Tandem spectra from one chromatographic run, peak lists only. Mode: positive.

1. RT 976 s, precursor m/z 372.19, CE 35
294.90 999
354.75 580
223.04 247
258.87 183
354.03 60
115.07 56
192.95 51
162.93 44
258.13 36
276.65 22
133.09 20
240.01 19
241.05 15
150.04 15
222.23 15

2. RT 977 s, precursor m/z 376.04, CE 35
307.95 999

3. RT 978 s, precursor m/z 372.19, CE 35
294.99 999
354.79 619
222.91 271
258.95 226
294.38 166
115.08 77
193.05 69
258.30 67
353.96 64
163.01 36
133.08 31
239.89 26
241.02 25
276.77 23
150.08 22
145.10 19
127.11 10

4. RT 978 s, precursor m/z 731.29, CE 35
377.22 999
713.02 136
554.23 123
553.56 82
693.20 75
428.99 46
652.99 33
707.79 31
375.61 28
694.97 25
646.01 23
325.22 21
684.79 20
710.94 19
676.96 19
599.13 18
611.28 17
684.13 16
427.05 16
469.38 16
369.25 14
487.18 14
568.26 14
609.34 14
493.12 12
540.38 12
567.30 11
442.52 11
358.89 11
570.56 11
573.22 11

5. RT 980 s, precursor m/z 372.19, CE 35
295.06 999
354.70 686
258.98 261
222.97 251
294.38 199
115.09 81
193.01 72
258.24 67
162.95 40
240.04 32
353.51 27
133.09 22
150.13 21
241.02 17
276.86 16
145.08 16

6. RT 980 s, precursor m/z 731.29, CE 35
377.24 999
712.90 436
429.15 222
693.15 153
670.95 128
719.61 116
685.22 91
245.20 69
695.15 68
658.39 66
682.93 57
653.21 51
713.65 49
308.60 47
467.19 47
290.06 46
699.64 42
554.26 42
367.89 40
448.24 38
601.14 32
633.14 32
325.11 31
473.41 26
526.38 25
641.35 24
649.17 23
286.87 22
624.72 21
611.42 19
276.24 19
717.27 18
450.95 17
673.06 14
662.89 13
323.03 10

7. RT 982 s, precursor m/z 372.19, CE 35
294.92 999
354.79 554
258.91 244
222.93 195
353.97 84
115.08 73
193.02 73
258.20 36
133.03 30
166.17 28
162.92 26
240.93 24
150.19 21
240.16 20
144.93 15
127.19 12

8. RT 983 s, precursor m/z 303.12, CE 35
163.07 999
146.07 120
145.09 65
158.15 13
99.15 10

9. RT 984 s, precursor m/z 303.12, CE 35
163.04 999
146.15 126
145.09 59
158.14 14
99.15 11

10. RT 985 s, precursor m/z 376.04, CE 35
307.96 999

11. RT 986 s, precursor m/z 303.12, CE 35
163.07 999
146.06 125
145.10 67
158.07 12
99.08 10

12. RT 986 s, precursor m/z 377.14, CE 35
308.99 999
307.99 301
275.17 35
245.14 33
335.19 14

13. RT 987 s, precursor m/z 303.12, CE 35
163.04 999
146.13 121
145.10 63
158.12 14
99.05 12

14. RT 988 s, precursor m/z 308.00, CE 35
280.00 999
244.07 872
265.95 508
202.07 291
245.07 113
209.16 89
175.10 89
208.08 71
180.07 36
238.08 32
216.15 30
223.05 20
266.94 11

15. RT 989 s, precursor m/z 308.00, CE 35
279.99 999
244.05 892
265.95 526
202.00 295
245.11 119
209.09 87
175.01 78
208.11 77
180.21 31
215.99 27
238.04 27
222.99 18
267.00 11

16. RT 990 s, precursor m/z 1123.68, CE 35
1065.63 999
1105.63 251
994.57 80
1037.63 44
1066.60 42
1095.62 35
863.45 25
898.55 17
1061.70 15
948.66 12
1106.66 10

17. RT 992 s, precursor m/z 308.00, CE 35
280.00 999
244.05 885
265.95 549
201.98 296
245.06 114
209.17 97
175.00 95
208.10 74
180.12 32
238.06 27
216.12 19
223.04 16
267.05 15
240.03 13

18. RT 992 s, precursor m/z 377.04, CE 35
308.96 999
307.98 305

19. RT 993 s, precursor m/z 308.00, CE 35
280.01 999
244.03 854
265.97 520
202.01 272
245.07 122
209.14 102
175.00 89
208.11 75
180.14 36
238.03 30
223.01 18
216.14 18
240.00 11

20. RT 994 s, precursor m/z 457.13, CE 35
287.00 999
215.00 447
317.04 420
294.94 247
377.11 226
442.13 174
275.14 122
325.09 119
425.10 99
245.04 83
367.05 77
439.21 40
171.08 31
413.03 30
143.07 21
389.03 19
426.01 17
185.00 15
269.02 14
229.21 13
288.10 12

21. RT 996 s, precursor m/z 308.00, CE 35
280.01 999
244.07 893
265.92 533
201.97 289
245.06 129
209.21 89
175.09 85
208.09 68
180.10 35
238.09 24
223.06 20
216.08 18
228.11 12
106.07 11
240.02 10

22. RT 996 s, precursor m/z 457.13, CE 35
287.01 999
317.17 512
215.07 461
442.25 269
377.14 207
294.93 203
275.12 147
425.14 134
325.20 116
245.12 95
367.11 77
439.11 51
388.93 26
408.85 24
143.01 24
171.05 20
427.16 18
359.14 15
411.12 15
420.61 14
229.19 14
213.05 11
371.92 11

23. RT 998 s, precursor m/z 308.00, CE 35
280.00 999
244.07 884
265.93 514
201.99 280
245.05 123
175.07 88
209.09 85
208.09 64
180.19 34
216.10 23
223.00 22
238.01 21
228.01 14

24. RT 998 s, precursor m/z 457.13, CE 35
286.98 999
317.08 513
215.09 350
442.14 244
377.16 194
294.97 191
245.14 150
367.05 114
425.20 113
275.13 112
325.19 109
439.06 92
171.08 50
411.08 32
421.03 31
269.05 28
388.99 28
185.02 26
427.25 19
378.09 16
288.03 15
143.06 15
424.04 14
413.02 12
375.79 11

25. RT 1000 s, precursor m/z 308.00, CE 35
280.03 999
244.04 875
265.97 553
202.00 294
245.09 124
209.17 101
175.00 94
208.07 75
238.10 35
180.13 29
216.08 26
222.97 25
267.04 14
228.13 14
106.07 13

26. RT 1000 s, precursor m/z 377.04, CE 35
308.97 999
307.97 323

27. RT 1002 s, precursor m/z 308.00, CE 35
279.99 999
244.05 927
265.94 546
201.95 297
245.13 132
209.20 96
175.01 89
208.11 83
180.03 40
238.06 32
223.07 24
216.08 21
267.04 12
106.12 11
228.00 10
240.06 10

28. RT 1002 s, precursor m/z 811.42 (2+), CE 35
736.67 999
680.21 558
737.48 290
788.26 185
1165.62 149
722.75 130
1164.57 125
681.08 120
666.17 117
793.61 99
727.95 63
1222.60 59
1065.52 56
1066.49 56
789.10 55
1221.58 46
1166.62 44
801.65 43
994.49 37
723.57 36
995.44 34
666.98 34
308.16 28
794.49 25
802.45 23
1223.72 21
1067.53 21
456.26 20
996.45 16
538.24 15
792.79 15
626.36 14
421.32 14
780.23 13
671.82 13
611.57 13

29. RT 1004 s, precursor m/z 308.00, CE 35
280.00 999
244.06 890
265.93 541
201.99 282
245.12 127
209.09 95
174.97 86
208.07 72
237.94 32
180.16 31
222.96 19
216.07 16
267.09 10

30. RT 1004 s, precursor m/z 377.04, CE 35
309.00 999
308.00 304

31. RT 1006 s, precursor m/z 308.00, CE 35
280.02 999
244.05 896
265.95 521
202.05 295
245.12 119
175.04 97
209.16 85
208.09 71
180.15 33
223.03 28
237.96 26
216.14 15
240.03 10

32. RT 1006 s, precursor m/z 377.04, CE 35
308.97 999
307.99 298

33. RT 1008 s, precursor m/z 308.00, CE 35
279.99 999
244.08 935
265.92 578
202.00 313
245.08 120
174.98 87
209.09 76
208.07 68
237.99 32
180.15 30
223.07 22
216.10 22
267.06 14
240.07 13
106.13 10

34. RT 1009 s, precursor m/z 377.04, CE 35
308.97 999
308.00 295

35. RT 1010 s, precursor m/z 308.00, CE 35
280.03 999
244.08 866
265.96 540
202.08 296
245.13 119
209.18 101
175.03 90
208.08 70
238.03 31
180.12 30
216.16 26
223.03 16
240.09 12
106.08 10

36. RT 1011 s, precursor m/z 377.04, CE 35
308.97 999
308.00 296

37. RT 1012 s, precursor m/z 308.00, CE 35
280.01 999
244.06 898
265.95 510
202.00 302
245.06 132
209.11 90
175.11 88
208.14 87
180.17 35
237.97 29
216.14 26
223.02 22
240.05 11

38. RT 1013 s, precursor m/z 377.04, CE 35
308.98 999
307.98 294

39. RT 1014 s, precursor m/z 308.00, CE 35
280.01 999
244.06 858
265.95 539
202.00 271
245.07 132
209.17 101
175.06 82
208.07 63
180.05 36
238.02 33
216.00 21
223.05 18
266.96 10

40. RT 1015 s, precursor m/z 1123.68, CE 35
1065.62 999
1105.66 252
994.60 75
1037.66 41
1066.63 39
1095.64 34
863.41 22
898.58 18
1061.67 16
948.62 10

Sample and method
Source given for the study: Hevea brasiliensis
Mass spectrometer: LTQ-FT (Thermo Fisher Scientific)
Sample: tissue: leaf; organism: Hevea brasiliensis; isolate: KDRI2022_MSR1_SSP002
Dataset: Hevea brasiliensis leaf metabolite analysis
